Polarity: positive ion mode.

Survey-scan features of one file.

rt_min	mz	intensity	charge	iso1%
15.83	601.548	2.4e1	-	-
15.83	716.704	2.2e1	-	-
15.83	506.467	1.9e1	-	-
15.83	136.025	1.8e1	-	-
15.83	393.304	1.6e1	-	-
15.83	341.270	1.6e1	-	-
15.83	716.189	1.2e1	-	-
15.83	385.367	1.1e1	-	-
15.83	170.102	1.1e1	-	-
15.84	624.647	4.8e1	1	51
15.84	582.609	4.5e1	1	59
15.84	522.506	3.9e1	-	-
15.84	702.702	2.7e1	-	-
15.84	546.518	2.6e1	-	-
15.84	394.352	1.9e1	-	-
15.84	698.680	1.6e1	-	-
15.85	186.984	4.5e1	-	-
15.85	146.986	3.6e1	-	-
15.85	575.541	3.5e1	-	-
15.85	609.611	3.2e1	-	-
15.85	572.524	2.9e1	-	-
15.85	629.594	2.8e1	-	-
15.85	103.957	1.9e1	-	-
15.85	571.483	1.7e1	-	-
15.85	497.490	1.6e1	-	-
15.85	744.716	1.3e1	-	-
15.85	490.433	1.1e1	-	-
15.85	478.440	1.0e1	-	-
15.86	581.588	3.4e1	-	-
15.86	678.691	3.4e1	-	-
15.86	663.649	3.2e1	-	-
15.86	586.536	2.9e1	-	-
15.86	704.709	2.1e1	-	-
15.86	518.463	1.8e1	-	-
15.86	524.528	4.6e1	-	-
15.86	652.668	3.3e1	-	-
15.86	633.624	2.8e1	-	-
15.86	284.919	2.3e1	-	-
15.86	861.499	1.0e1	-	-
15.87	574.535	4.9e1	-	-
15.87	662.659	4.3e1	-	-
15.87	623.629	2.8e1	-	-
15.87	520.489	2.7e1	-	-
15.87	651.675	2.7e1	-	-
15.87	523.511	2.5e1	-	-
15.87	583.494	9.1e0	-	-
15.88	660.651	4.9e1	-	-
15.88	621.624	4.3e1	-	-
15.88	661.643	3.1e1	-	-
15.88	712.692	2.4e1	-	-
15.88	640.677	2.2e1	-	-
15.88	716.716	1.9e1	-	-
15.88	511.515	1.8e1	-	-
15.88	492.456	1.7e1	-	-
15.88	505.445	1.0e1	-	-
15.89	596.616	4.5e1	-	-
15.89	548.519	4.3e1	-	-
15.89	526.534	4.3e1	-	-
15.89	182.968	3.6e1	-	-
15.89	649.648	3.5e1	-	-
15.89	567.564	3.5e1	-	-
15.89	551.545	3.1e1	-	-
15.89	496.489	3.0e1	-	-
15.89	395.231	2.7e1	-	-
15.89	103.961	2.3e1	-	-
15.89	245.890	2.1e1	-	-
15.89	711.474	1.5e1	-	-
15.89	115.965	1.3e1	-	-
15.90	602.562	4.6e1	-	-
15.90	676.685	3.7e1	-	-
15.90	647.629	3.3e1	-	-
15.90	927.251	2.1e1	-	-
15.90	627.580	2.0e1	-	-
15.90	500.531	1.0e1	-	-
15.91	579.583	4.0e1	-	-
15.91	553.552	3.2e1	-	-
15.91	700.668	2.5e1	-	-
15.91	612.641	2.1e1	-	-
15.91	683.620	1.7e1	-	-
15.91	497.506	1.5e1	-	-
15.91	336.319	1.3e1	-	-
15.91	645.609	3.0e1	-	-
15.92	591.580	4.0e1	-	-
15.92	644.625	3.5e1	-	-
15.92	692.698	3.5e1	-	-
15.92	597.621	2.0e1	-	-
15.92	149.940	9.1e0	-	-
15.93	718.735	2.3e1	-	-
15.93	663.477	1.9e1	-	-
15.93	380.343	1.4e1	-	-
15.94	579.570	4.3e1	-	-
15.94	702.699	2.4e1	-	-
15.94	626.560	2.2e1	-	-
15.95	588.557	4.4e1	-	-
15.95	526.541	3.9e1	-	-
15.95	498.505	2.9e1	-	-
15.95	573.519	1.6e1	-	-
15.95	158.973	1.0e1	-	-
15.96	540.558	4.8e1	-	-
15.96	563.547	3.6e1	-	-
15.96	182.196	3.3e1	-	-
15.96	672.651	3.1e1	-	-
15.96	553.562	2.9e1	-	-
15.96	506.474	1.9e1	-	-
15.96	530.481	1.6e1	-	-
15.96	165.996	1.6e1	-	-
15.96	105.959	1.4e1	-	-
15.97	660.648	5.0e1	-	-
15.97	633.613	3.6e1	-	-
15.97	635.633	3.6e1	-	-
15.97	659.632	2.8e1	-	-
15.97	549.529	2.6e1	-	-
15.97	686.679	2.6e1	-	-
15.97	706.733	2.3e1	-	-
15.97	114.017	1.2e1	-	-
15.97	702.686	3.4e1	-	-
15.97	813.529	2.8e1	-	-
15.97	285.309	2.8e1	-	-
15.97	656.608	2.7e1	-	-
15.98	570.601	3.2e1	-	-
15.98	539.535	2.7e1	-	-
15.98	103.961	2.1e1	-	-
15.98	523.519	2.0e1	-	-
15.98	751.535	1.3e1	-	-
15.99	652.665	4.1e1	-	-
15.99	609.615	3.9e1	-	-
15.99	589.556	3.5e1	-	-
15.99	663.664	3.1e1	-	-
15.99	641.575	2.2e1	-	-
15.99	484.399	2.1e1	-	-
15.99	691.531	2.1e1	-	-
16.00	664.666	4.5e1	-	-
16.00	644.609	4.3e1	-	-
16.00	581.588	3.9e1	-	-
16.00	673.653	2.7e1	-	-
16.00	643.599	1.9e1	-	-
16.00	453.794	1.3e1	-	-
16.00	228.202	1.0e1	-	-
16.01	526.536	4.6e1	-	-
16.01	614.567	4.2e1	-	-
16.01	141.001	4.0e1	-	-
16.01	599.416	3.8e1	-	-
16.01	679.681	2.7e1	-	-
16.01	507.284	2.7e1	-	-
16.01	528.557	2.4e1	-	-
16.01	685.634	2.1e1	-	-
16.01	726.691	1.9e1	-	-
16.01	136.026	1.8e1	-	-
16.01	101.014	1.5e1	-	-
16.01	740.706	1.2e1	-	-
16.02	548.523	3.5e1	-	-
16.02	496.489	2.8e1	-	-
16.02	357.266	2.5e1	-	-
16.02	587.540	2.2e1	-	-
16.02	284.917	1.9e1	-	-
16.02	142.993	1.8e1	-	-
16.02	615.422	1.3e1	-	-
16.02	467.291	1.1e1	-	-
16.02	646.636	5.1e1	-	-
16.02	574.541	4.2e1	-	-
16.02	112.089	2.4e1	-	-
16.03	632.613	5.1e1	-	-
16.03	675.659	3.7e1	-	-
16.03	577.558	3.5e1	-	-
16.03	537.513	3.3e1	-	-
16.03	546.515	2.8e1	-	-
16.03	573.517	2.3e1	-	-
16.03	558.495	2.1e1	-	-
16.03	452.422	1.3e1	-	-
16.04	692.704	3.4e1	-	-
16.04	384.356	2.4e1	-	-
16.04	691.516	1.8e1	-	-
16.04	429.328	1.7e1	-	-
16.04	693.722	1.6e1	-	-
16.04	569.437	1.3e1	-	-
16.05	581.584	4.3e1	-	-
16.05	623.634	3.5e1	-	-
16.05	591.573	3.5e1	-	-
16.05	391.295	2.6e1	-	-
16.05	698.661	2.5e1	-	-
16.05	689.678	2.1e1	-	-
16.05	484.497	2.0e1	-	-
16.05	494.477	2.0e1	-	-
16.05	655.599	1.8e1	-	-
16.05	509.485	1.6e1	-	-
16.05	507.464	1.6e1	-	-
16.05	707.719	1.0e1	-	-
16.05	105.959	9.1e0	-	-
16.06	141.989	3.5e1	-	-
16.06	145.960	2.4e1	-	-
16.06	102.131	2.2e1	-	-
16.06	928.250	1.6e1	-	-
16.06	527.542	1.4e1	-	-
16.06	149.027	1.3e1	-	-
16.06	115.971	1.2e1	-	-
16.06	414.286	1.1e1	-	-
16.07	676.679	4.6e1	-	-
16.07	520.496	2.5e1	-	-
16.07	615.575	2.1e1	-	-
16.07	742.693	1.9e1	-	-
